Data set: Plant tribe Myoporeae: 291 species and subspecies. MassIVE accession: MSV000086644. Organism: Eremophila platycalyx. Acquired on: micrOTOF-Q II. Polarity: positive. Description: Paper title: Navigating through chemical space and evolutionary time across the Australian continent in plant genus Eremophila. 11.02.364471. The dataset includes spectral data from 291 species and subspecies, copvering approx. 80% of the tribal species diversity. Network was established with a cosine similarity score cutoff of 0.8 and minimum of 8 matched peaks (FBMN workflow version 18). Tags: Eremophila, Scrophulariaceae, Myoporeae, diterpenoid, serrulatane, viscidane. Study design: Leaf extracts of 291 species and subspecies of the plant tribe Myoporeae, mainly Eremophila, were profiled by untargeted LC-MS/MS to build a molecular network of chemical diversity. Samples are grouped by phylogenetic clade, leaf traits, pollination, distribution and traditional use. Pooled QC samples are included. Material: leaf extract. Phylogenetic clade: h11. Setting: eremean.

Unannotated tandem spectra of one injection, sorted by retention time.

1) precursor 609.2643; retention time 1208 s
strong (>30%): 609.2694
medium (5-30%): 592.2524
weak (<5%): 591.2739 607.2687 577.2301 559.2325 163.1315 531.3015 229.1237 559.2972

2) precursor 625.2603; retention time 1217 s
strong (>30%): 625.2631
medium (5-30%): 565.2352 538.2651 607.2599 566.2413 608.3062 581.2870
weak (<5%): 608.2537 565.3040

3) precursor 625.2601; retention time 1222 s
strong (>30%): 625.2651
weak (<5%): 538.2545 565.2355 566.2687 607.2634 582.4056 466.2307 582.2786 581.2864 497.9924 521.2592 277.2377 608.2578 537.2457 263.1718 576.2965 539.2564

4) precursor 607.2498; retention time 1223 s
strong (>30%): 273.2747 588.4770 295.2285

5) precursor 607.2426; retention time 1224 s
strong (>30%): 547.2253 589.4593 548.2328 547.3293 588.4282 387.2180 579.2639

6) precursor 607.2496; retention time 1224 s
strong (>30%): 607.2540
medium (5-30%): 547.2227 588.4248
weak (<5%): 579.3040

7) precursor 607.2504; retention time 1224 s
strong (>30%): 607.2510
medium (5-30%): 547.2291 589.4299 588.4514
weak (<5%): 275.2085 149.1073 532.3289 316.2137

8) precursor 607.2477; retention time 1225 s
strong (>30%): 547.2330 588.4301 589.4298 548.2228 244.2151 595.4144 405.1125 605.3286 529.2637 397.4250

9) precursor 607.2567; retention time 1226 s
strong (>30%): 607.2540
medium (5-30%): 588.4340 547.2417
weak (<5%): 589.4432 588.5437 169.1643 219.2330 589.6878

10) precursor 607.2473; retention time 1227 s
strong (>30%): 607.2564
medium (5-30%): 588.4424 547.2388
weak (<5%): 588.5508 589.4340 548.2535 307.1352 589.5602 589.6359

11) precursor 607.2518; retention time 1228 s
strong (>30%): 607.2546
medium (5-30%): 588.4415 589.4485 547.2206
weak (<5%): 548.2340

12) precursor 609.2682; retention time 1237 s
strong (>30%): 609.2687
medium (5-30%): 591.2529 592.2652
weak (<5%): 247.0906 531.2328 592.3281

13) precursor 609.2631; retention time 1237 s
strong (>30%): 591.2720
medium (5-30%): 593.2566 592.2783 549.2670 549.3358 591.5784 209.0680 594.3159 550.2706 592.1848

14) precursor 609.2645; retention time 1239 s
strong (>30%): 609.2690
medium (5-30%): 591.2628
weak (<5%): 592.2640 549.2499 593.2600 550.2689 559.2505 531.2533 532.2476 560.2337 448.2762 594.2724 571.1620 577.2770 485.2153 561.4186 590.3708 591.5931

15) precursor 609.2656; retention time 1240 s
strong (>30%): 609.2709
medium (5-30%): 591.2604
weak (<5%): 592.2573 559.2221 559.2868 593.2595 531.2389 577.2363 475.1980 560.2294 550.2394 515.2430 151.1873 551.2466

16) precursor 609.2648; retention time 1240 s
strong (>30%): 609.2700
medium (5-30%): 591.2589
weak (<5%): 592.2617 531.2388 559.2415 532.2368 549.2436 593.2689 559.3401 548.2316 550.2542

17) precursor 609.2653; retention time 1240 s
strong (>30%): 609.2708
medium (5-30%): 591.2592
weak (<5%): 592.2650 531.2387 559.2365 593.2613 591.4191 550.2643 577.2402 549.2591 590.4062 560.2380

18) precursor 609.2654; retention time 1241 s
strong (>30%): 609.2701
medium (5-30%): 591.2602
weak (<5%): 592.2557 531.2451 559.2422 593.2661 532.2449 592.3794 549.2587

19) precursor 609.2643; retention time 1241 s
strong (>30%): 609.2709
medium (5-30%): 591.2586
weak (<5%): 592.2649 531.2380 559.2383 549.2416 593.2634 532.2470

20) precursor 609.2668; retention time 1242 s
strong (>30%): 609.2704
medium (5-30%): 591.2619
weak (<5%): 592.2655 531.2433 559.2369 549.2479 532.2366 550.2691 593.2869

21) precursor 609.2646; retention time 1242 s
strong (>30%): 609.2706
medium (5-30%): 591.2604 592.2606
weak (<5%): 531.2314 559.2386 577.2494 593.2699 550.2493 549.2541 532.2319

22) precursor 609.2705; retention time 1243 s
strong (>30%): 609.2715
medium (5-30%): 591.2616
weak (<5%): 592.2661 531.2405 559.2280 549.2548 593.2599 532.2355 550.2477 560.2384 577.2313

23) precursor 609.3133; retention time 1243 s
strong (>30%): 591.2571 592.2694
medium (5-30%): 531.2403 550.2455 532.2397 593.2744 549.2406 559.2402 607.2579 577.2573
weak (<5%): 607.3371 485.2202 567.9364

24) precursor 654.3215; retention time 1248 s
strong (>30%): 637.3052 638.3080
medium (5-30%): 581.2497 639.3187 582.2310
weak (<5%): 289.1554 618.4901 638.5368 159.1132 617.4565 582.3546

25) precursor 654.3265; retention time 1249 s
strong (>30%): 637.3040 638.3159
medium (5-30%): 581.2349 639.3299 582.2365
weak (<5%): 638.4725 570.3931 245.1948 581.4819 525.1722

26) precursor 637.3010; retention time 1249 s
strong (>30%): 581.2422 637.3057 582.2504
medium (5-30%): 393.0973 525.1858
weak (<5%): 526.1857 145.1744 233.2019 269.2371 583.2563 337.0279

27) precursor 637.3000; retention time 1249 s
strong (>30%): 637.3077 581.2418
medium (5-30%): 582.2455 525.1741 394.1119
weak (<5%): 315.1913 525.2300 583.2550 393.0923 203.1233 175.0727 469.1046 133.1013 215.1733 620.3696 582.4072 525.3637 341.2461

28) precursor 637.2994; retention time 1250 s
strong (>30%): 637.3055 581.2429
medium (5-30%): 582.2548 525.1750
weak (<5%): 583.2426 393.1035 526.1750 525.2838 185.0943 137.1381 337.1053 318.2526 239.0665 161.1317 584.2752 271.2318

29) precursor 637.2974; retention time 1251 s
strong (>30%): 637.2994 581.2426
medium (5-30%): 582.2474 525.1829
weak (<5%): 393.0819 337.0147 583.2467 93.0735 287.2352 227.0983 289.1595 393.1441 583.3346 460.0944 582.4575

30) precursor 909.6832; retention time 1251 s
strong (>30%): 455.3519 409.3417 437.3420 456.3574
medium (5-30%): 410.3499 437.4220 438.3520 203.1782 457.3544 411.3820 206.1668 195.1871 329.2452
weak (<5%): 177.1659 249.1770 397.2016 727.3940 498.0686

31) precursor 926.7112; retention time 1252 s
strong (>30%): 455.3512 472.3802 456.3513
medium (5-30%): 437.3454 473.3780 409.3506 410.3484 457.3578 438.3428
weak (<5%): 474.3736 205.1471 471.3472 249.1915 910.6481 454.9198 472.5304 909.6911 911.7145

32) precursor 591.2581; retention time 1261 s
strong (>30%): 591.2625
medium (5-30%): 205.1932 217.2504 465.2940 333.2083

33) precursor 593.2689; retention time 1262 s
strong (>30%): 593.2762 591.2673
medium (5-30%): 533.2596
weak (<5%): 534.2518 557.4238 149.1267

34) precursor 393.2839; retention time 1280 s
strong (>30%): 376.2587 377.2620

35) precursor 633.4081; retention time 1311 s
strong (>30%): 255.2114 315.1974 283.2071 131.0855 173.1309 597.3968 284.2075
medium (5-30%): 598.3954 256.2116 199.1521 185.1348 145.1033 615.3965 316.1980 301.2172 109.1059 105.0692 157.1023

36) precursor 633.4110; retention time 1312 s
strong (>30%): 255.2106 283.2047 131.0847 315.1962 597.3936
medium (5-30%): 109.0992 173.1342 145.0985 598.3945 301.2111 95.0873 199.1497 256.2160 117.0684 149.0591 189.0937 579.3864 159.1236

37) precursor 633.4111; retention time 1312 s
strong (>30%): 255.2095 131.0856 283.2056 315.1947 597.3929
medium (5-30%): 145.1004 256.2184 185.1282 173.1311 199.1485 143.0879 598.4185 109.1027 615.4078 579.4051 117.0691 171.1215 284.2104

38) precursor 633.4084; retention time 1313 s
strong (>30%): 255.2089 315.1938 131.0859 283.2066 597.3922 256.2116 199.1466
medium (5-30%): 145.1002 598.3883 173.1366 143.0849 109.1063 579.3854 301.2180 316.2096 117.0675 171.1151 137.1304

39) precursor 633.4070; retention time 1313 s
strong (>30%): 255.2085 131.0848 315.1937 283.2084 597.3915
medium (5-30%): 199.1500 173.1312 284.2079 109.1015 145.1019 121.1008 598.4136 159.1199 132.0917 256.2139 301.2167 143.0827 213.1665

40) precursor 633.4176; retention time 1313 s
strong (>30%): 131.0843 255.2112 283.2046 315.1958 597.4024 199.1507
medium (5-30%): 173.1303 597.4749 598.3948 145.1041 143.0850 95.0845 316.2013 256.2170 281.1840 132.0900 171.1137 616.4103

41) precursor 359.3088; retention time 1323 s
strong (>30%): 71.0854 85.1007 95.0853 109.1001 97.1011 83.0856
medium (5-30%): 81.0710 267.2671 123.1170 341.3038 111.1168 67.0568 99.1175 69.0690 96.0893 137.1307 98.1042 285.2761

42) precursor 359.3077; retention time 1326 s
strong (>30%): 71.0853 85.1005 95.0846 81.0687 83.0863 97.1027
medium (5-30%): 109.1019 123.1169 111.1183 267.2716 341.3136 67.0528 113.1329 99.1184 137.1303 69.0708 85.0627 285.2758

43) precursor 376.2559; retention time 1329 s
strong (>30%): 376.2582
medium (5-30%): 109.1014 95.0883 97.0976 71.0841 267.2614 81.0687 85.0997 302.1852 341.3136 293.1944 268.2714 67.0580 123.1207 287.2821
weak (<5%): 341.3716 111.1199 342.3323

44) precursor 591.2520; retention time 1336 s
strong (>30%): 591.2596
medium (5-30%): 279.6776 313.2727

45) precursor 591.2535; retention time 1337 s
strong (>30%): 591.2557
medium (5-30%): 458.2381

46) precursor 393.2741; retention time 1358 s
strong (>30%): 376.2603 377.2596
weak (<5%): 378.2673 302.1849 287.2582

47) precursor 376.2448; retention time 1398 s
strong (>30%): 293.2043 292.1987 302.1795 359.2970 303.2629

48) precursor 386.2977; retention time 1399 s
strong (>30%): 358.3119
medium (5-30%): 359.3104 358.4396 86.0925 360.2961 131.0904
weak (<5%): 69.0764 290.2604

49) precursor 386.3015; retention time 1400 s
strong (>30%): 358.3117
medium (5-30%): 359.3122 386.2979 359.3859 161.0929 98.0944
weak (<5%): 133.0389

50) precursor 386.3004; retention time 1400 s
strong (>30%): 358.3122 359.3143
medium (5-30%): 386.3009 359.4043 133.0363 107.0458 163.0878

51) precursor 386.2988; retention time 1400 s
strong (>30%): 358.3103 359.3126
medium (5-30%): 386.3039 360.3198
weak (<5%): 131.0470 86.1001 272.3421 121.0669

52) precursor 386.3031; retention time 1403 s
strong (>30%): 358.3111
medium (5-30%): 359.3137 386.3040 259.2407
weak (<5%): 62.9861 187.1522 297.1860 360.3300

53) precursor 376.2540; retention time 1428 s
strong (>30%): 376.2567
medium (5-30%): 302.1825 292.2020 293.1920 210.1524 209.1294 303.2178 358.2433

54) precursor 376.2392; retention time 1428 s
strong (>30%): 302.1867 292.1993 293.1890 303.1920 302.2318
medium (5-30%): 209.1216 358.2557

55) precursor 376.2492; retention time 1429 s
strong (>30%): 293.1967 292.1980 302.1954 126.0631 275.1759 85.0696 294.1869 209.1562 292.2481

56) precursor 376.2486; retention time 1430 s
strong (>30%): 292.1952 302.1837 358.2460 209.1308 293.1881 303.1831 374.2393
medium (5-30%): 218.1345 303.2216

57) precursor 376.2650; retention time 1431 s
strong (>30%): 376.2609
medium (5-30%): 302.1877 292.2077 293.1885 161.0959
weak (<5%): 209.1425

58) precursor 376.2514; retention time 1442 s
strong (>30%): 302.1873 293.1797 292.2011 303.1905
medium (5-30%): 209.1298 374.2668 219.1195

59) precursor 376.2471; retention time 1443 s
strong (>30%): 293.1947 302.1926 209.1301 292.2012 303.2345 303.1966 165.1119

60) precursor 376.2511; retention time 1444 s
strong (>30%): 293.1874 292.1971 302.1818 275.1763 294.1748
